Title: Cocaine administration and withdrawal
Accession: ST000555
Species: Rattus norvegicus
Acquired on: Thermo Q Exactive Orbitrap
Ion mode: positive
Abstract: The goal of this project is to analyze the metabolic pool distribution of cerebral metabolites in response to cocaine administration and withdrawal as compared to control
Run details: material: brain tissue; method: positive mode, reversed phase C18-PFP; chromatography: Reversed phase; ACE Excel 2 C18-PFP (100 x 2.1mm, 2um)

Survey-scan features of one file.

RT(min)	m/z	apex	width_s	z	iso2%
2.55	351.8	2.1e5	3	-	-
2.56	185.1	5.7e6	3	-	-
2.56	368.8	2.3e6	2	1	4
2.56	201.9	1.1e6	3	1	-
2.56	385.5	3.6e5	1	-	-
2.56	390.9	2.1e5	2	1	11
2.56	207.2	1.4e5	3	-	-
2.56	368.0	5.6e5	2	-	-
2.56	201.3	2.4e5	3	-	-
2.60	190.1	3.2e5	6	-	-
2.60	95.6	1.7e5	8	-	-
2.60	755.3	1.6e5	2	-	-
2.61	415.8	5.1e5	2	1	-
2.61	567.0	4.3e5	3	-	-
2.61	413.9	1.3e5	2	-	-
2.61	401.8	6.5e5	4	1	-
2.61	357.0	3.8e5	2	1	5
2.61	401.1	2.2e5	4	-	-
2.61	400.0	1.5e5	3	-	-
2.61	415.1	1.3e5	2	-	-
2.62	235.2	6.2e5	2	1	3
2.62	569.0	2.6e5	2	-	-
2.63	344.2	3.8e5	2	1	4
2.63	295.2	1.2e5	2	1	-
2.65	195.9	1.5e5	7	-	-
2.67	302.3	2.1e5	1	1	-
2.68	96.0	2.6e5	4	-	-
2.68	449.8	2.2e5	2	1	-
2.68	398.1	2.0e5	2	-	-
2.69	200.1	4.2e7	2	1	29
2.69	362.0	2.1e6	3	1	-
2.69	398.7	1.2e6	2	1	-
2.69	364.0	7.2e5	2	1	-
2.69	400.8	6.0e5	2	1	20
2.69	367.6	1.5e5	2	1	-
2.69	231.5	1.2e5	3	-	-
2.72	874.8	6.2e5	3	-	-
2.72	559.6	1.7e5	3	-	-
2.72	699.0	1.6e5	3	1	21
2.72	656.6	3.0e6	3	-	-
2.73	525.5	1.4e6	2	-	-
2.73	875.1	8.4e5	2	-	-
2.73	656.0	4.6e5	1	-	-
2.73	669.8	2.4e5	2	1	21
2.73	837.1	2.2e5	2	-	-
2.73	692.7	1.2e5	2	1	-
2.74	502.9	2.6e5	2	-	-
2.74	495.7	1.2e5	3	-	-
2.76	245.1	2.0e5	2	1	8
2.76	539.1	3.0e5	2	1	-
2.76	166.1	2.6e5	9	-	-
2.78	592.2	3.4e5	3	-	-
2.78	739.3	1.3e5	2	-	-
2.78	739.9	5.4e5	3	-	-
2.78	492.1	1.6e5	3	1	-
2.78	655.5	1.5e5	3	-	-
2.78	149.1	1.2e5	9	-	-
2.79	388.2	4.1e5	2	1	5
2.80	970.1	2.0e5	5	1	-
2.80	673.1	1.5e5	2	-	-
2.80	698.4	1.4e5	3	1	-
2.80	550.4	1.2e5	7	-	-
2.81	509.9	8.0e5	2	-	-
2.81	190.1	2.8e5	2	1	-
2.81	651.6	1.3e5	6	-	-
2.82	682.4	2.0e5	2	-	-
2.82	852.9	1.6e5	3	-	-
2.82	679.4	3.7e5	3	1	-
2.82	852.5	1.4e5	3	-	-
2.84	377.2	3.9e6	2	1	3
2.84	752.7	2.6e5	2	1	10
2.85	546.9	1.3e5	4	-	-
2.86	506.5	8.6e5	2	-	-
2.86	674.4	1.8e5	3	-	-
2.86	236.1	1.2e5	2	-	-
2.87	592.5	7.0e5	2	-	-
2.87	674.7	3.7e5	3	1	-
2.87	793.1	3.8e5	3	-	-
2.87	634.8	2.8e5	3	-	-
2.87	667.1	2.6e5	3	1	-
2.87	789.3	2.1e5	2	1	-
2.87	624.3	1.6e5	4	-	-
2.87	468.5	1.4e5	2	-	-
2.87	625.0	1.3e5	2	-	-
2.88	811.1	4.3e5	4	-	-
2.88	972.5	3.5e5	1	-	-
2.88	624.5	2.4e5	3	-	-
2.89	973.1	9.1e5	4	-	-
2.89	96.0	3.3e5	7	-	-
2.89	818.5	1.8e6	4	-	-
2.89	655.0	9.3e5	3	-	-
2.90	244.1	8.4e6	2	1	-
2.90	246.1	7.9e6	2	1	1
2.90	546.0	3.1e5	3	-	-
2.90	488.7	1.5e5	2	1	-
2.90	900.6	1.2e5	3	1	-
2.92	196.0	3.2e5	3	-	-
2.92	701.7	2.5e5	2	-	-
2.92	197.1	2.1e5	2	-	-
2.92	740.3	1.6e5	2	-	-
